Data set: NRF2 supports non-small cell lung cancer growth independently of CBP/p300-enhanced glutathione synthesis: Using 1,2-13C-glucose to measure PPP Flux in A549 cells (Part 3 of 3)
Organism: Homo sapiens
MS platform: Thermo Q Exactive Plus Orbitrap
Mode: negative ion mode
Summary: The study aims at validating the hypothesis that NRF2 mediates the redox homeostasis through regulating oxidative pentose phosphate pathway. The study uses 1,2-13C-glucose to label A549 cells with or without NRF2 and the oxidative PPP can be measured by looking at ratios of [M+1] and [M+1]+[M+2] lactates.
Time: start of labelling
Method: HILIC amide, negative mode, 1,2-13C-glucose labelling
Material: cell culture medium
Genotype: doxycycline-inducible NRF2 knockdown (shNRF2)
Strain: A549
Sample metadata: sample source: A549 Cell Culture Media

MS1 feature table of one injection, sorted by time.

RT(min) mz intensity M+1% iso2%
1.15 303.039 7.5e4 - -
1.15 323.961 6.3e4 - -
1.16 176.842 1.2e5 - -
1.16 297.957 6.4e4 - -
1.16 129.055 1.2e6 8 -
1.16 151.042 2.5e5 - -
1.17 314.995 9.5e4 - -
1.17 241.144 6.9e4 - -
1.18 312.172 6.3e4 - -
1.18 320.100 8.5e4 - -
1.18 313.931 2.1e5 - -
1.18 90.018 1.1e5 - -
1.18 227.128 9.3e4 - -
1.18 229.181 8.4e4 - -
1.18 164.034 6.9e4 - -
1.19 119.016 1.1e6 - -
1.19 129.091 5.9e5 - -
1.19 201.113 1.0e5 - -
1.19 127.050 9.9e4 - -
1.19 301.051 6.3e4 - -
1.20 133.991 2.0e5 - -
1.20 187.046 1.2e5 - -
1.20 116.971 7.2e4 - -
1.20 585.328 6.9e4 - -
1.20 230.053 6.7e4 - -
1.20 115.002 5.4e5 - -
1.20 95.951 2.6e5 - -
1.20 166.061 1.1e5 - -
1.20 120.019 8.4e4 - -
1.21 129.091 1.2e6 8 -
1.21 292.946 7.1e4 - -
1.21 124.050 6.2e4 - -
1.21 112.954 2.1e5 - -
1.21 147.011 1.4e5 - -
1.21 82.040 1.2e5 - -
1.21 127.947 1.2e5 - -
1.21 348.042 1.0e5 - -
1.21 265.075 8.1e5 - -
1.21 83.024 7.6e5 5 -
1.21 267.090 7.2e5 - -
1.21 272.883 2.2e5 - -
1.21 270.208 1.9e5 - -
1.21 149.023 8.2e4 - -
1.21 323.961 6.3e4 - -
1.21 306.085 6.2e4 - -
1.22 248.846 5.3e5 - -
1.22 169.992 2.9e5 - -
1.22 238.040 9.3e4 - -
1.22 273.883 6.7e4 - -
1.22 135.970 1.1e6 - -
1.22 117.927 7.1e5 - -
1.22 94.994 2.1e5 - -
1.22 146.907 1.9e5 - -
1.22 249.002 9.8e4 - -
1.23 305.082 1.9e5 - -
1.23 354.086 1.9e5 - -
1.23 118.029 1.8e5 - -
1.23 358.151 1.4e5 - -
1.23 89.023 1.3e5 - -
1.23 248.998 1.0e5 - -
1.23 215.165 9.9e4 - -
1.23 94.029 8.2e4 - -
1.23 403.234 6.3e4 - -
1.23 396.087 9.8e5 19 -
1.23 433.017 4.2e5 29 -
1.23 154.993 2.8e5 - -
1.23 429.079 1.3e5 - -
1.23 152.985 1.0e5 - -
1.23 225.113 8.8e4 - -
1.23 197.118 7.4e4 - -
1.24 231.135 1.2e6 11 -
1.24 217.119 3.8e5 - -
1.24 171.113 3.4e5 - -
1.24 136.990 3.1e5 - -
1.24 418.069 2.9e5 19 -
1.24 295.155 2.1e5 - -
1.24 415.095 2.0e5 - -
1.24 101.034 1.9e5 - -
1.24 507.056 1.9e5 - -
1.24 117.033 1.6e5 - -
1.24 371.328 1.5e5 - -
1.24 443.958 1.4e5 - -
1.24 255.121 1.3e5 - -
1.24 471.126 1.3e5 - -
1.24 194.038 1.2e5 - -
1.24 168.102 1.1e5 - -
1.24 200.999 1.1e5 - -
1.24 74.006 1.1e5 - -
1.24 128.045 9.4e4 - -
1.24 369.068 9.3e4 - -
1.24 99.007 8.7e4 - -
1.24 195.102 7.5e4 - -
1.24 365.210 6.9e4 - -
1.24 88.011 1.0e6 - -
1.24 101.023 9.7e5 - -
1.24 115.039 4.8e5 - -
1.24 255.114 3.7e5 - -
1.24 185.117 3.1e5 - -
1.24 208.054 2.7e5 - -
1.24 425.124 2.6e5 19 -
1.24 305.097 2.4e5 - -
1.24 124.990 2.2e5 - -
1.24 211.097 2.1e5 - -
1.24 89.023 2.0e5 - -
1.24 392.229 1.9e5 - -
1.24 71.013 1.8e5 - -
1.24 159.065 1.7e5 - -
1.24 398.124 1.3e5 - -
1.24 440.196 1.2e5 - -
1.24 223.097 1.1e5 - -
1.24 198.113 1.1e5 - -
1.24 261.109 1.1e5 - -
1.24 201.149 9.4e4 - -
1.24 498.290 8.6e4 - -
1.24 444.406 8.6e4 - -
1.24 183.102 8.2e4 - -
1.24 145.086 7.9e4 - -
1.24 287.223 7.4e4 - -
1.24 256.192 7.3e4 - -
1.24 179.034 6.9e4 - -
1.24 243.160 6.8e4 - -
1.24 184.051 6.8e4 - -
1.25 148.032 2.8e5 - -
1.25 383.991 2.0e5 - -
1.25 187.133 1.7e5 - -
1.25 159.102 1.3e5 - -
1.25 533.211 1.3e5 - -
1.25 470.216 1.1e5 - -
1.25 619.393 1.0e5 - -
1.25 298.060 9.0e4 - -
1.25 185.045 8.7e4 - -
1.25 369.097 8.0e4 - -
1.25 384.097 7.9e4 - -
1.25 181.086 7.3e4 - -
1.25 87.019 7.2e4 - -
1.25 556.397 6.7e4 - -
1.25 304.115 6.5e4 - -
1.25 115.075 1.1e6 9 -
1.25 303.013 3.0e5 - -
1.25 305.172 2.0e5 - -
1.25 370.108 1.9e5 - -
1.25 125.042 1.6e5 - -
1.25 305.010 1.0e5 - -
1.25 506.192 9.4e4 - -
1.25 278.153 8.4e4 - -
1.25 229.134 7.2e4 - -
1.25 113.034 7.2e4 - -
1.25 225.149 6.6e4 - -
1.25 213.077 6.2e4 - -
1.26 307.112 9.1e5 17 -
1.26 330.032 8.0e5 12 -
1.26 249.025 2.8e5 - -
1.26 89.023 1.6e5 - -
1.26 187.060 1.5e5 - -
1.26 130.956 1.1e5 - -
1.26 549.104 9.3e4 - -
1.26 125.899 9.2e4 - -
1.26 174.992 7.4e4 - -
1.26 202.987 4.9e5 - -
1.26 327.087 1.4e5 - -
1.26 135.044 9.3e4 - -
1.26 135.970 9.2e5 - -
1.26 201.025 2.5e5 - -
1.26 327.057 2.0e5 - -
1.26 302.055 1.6e5 - -
1.26 328.071 1.5e5 - -
1.26 116.971 1.1e5 - -
1.26 288.909 8.0e4 - -
1.26 220.995 7.7e4 - -
1.26 295.085 6.7e4 - -
1.26 196.903 6.5e4 - -
1.27 172.957 1.1e6 - -
1.27 129.018 6.4e5 8 -
1.27 209.934 1.2e5 - -
1.27 196.011 1.1e5 - -
1.27 239.201 7.7e4 - -
1.27 175.000 7.6e4 - -
1.27 300.076 6.3e4 - -
1.27 235.953 1.0e6 - -
1.27 196.994 2.5e5 - -
1.27 154.946 1.9e5 - -
1.27 173.003 1.7e5 - -
1.27 292.946 8.0e4 - -
1.27 332.028 6.7e4 - -
1.28 313.931 3.1e5 - -
1.28 85.028 1.6e5 - -
1.28 278.000 1.9e5 - -
1.28 96.968 8.1e4 - -
1.29 134.035 7.4e5 - -
1.29 87.007 4.6e5 - -
1.29 232.925 2.4e5 - -
1.29 89.042 1.5e5 - -
1.29 116.971 1.2e5 - -
1.29 310.902 6.8e4 - -
1.29 153.030 1.2e5 - -
1.29 174.954 8.7e4 - -
1.29 99.007 6.4e4 - -
1.29 173.957 1.2e5 - -
1.30 315.928 6.7e4 - -
1.30 250.981 1.0e5 - -
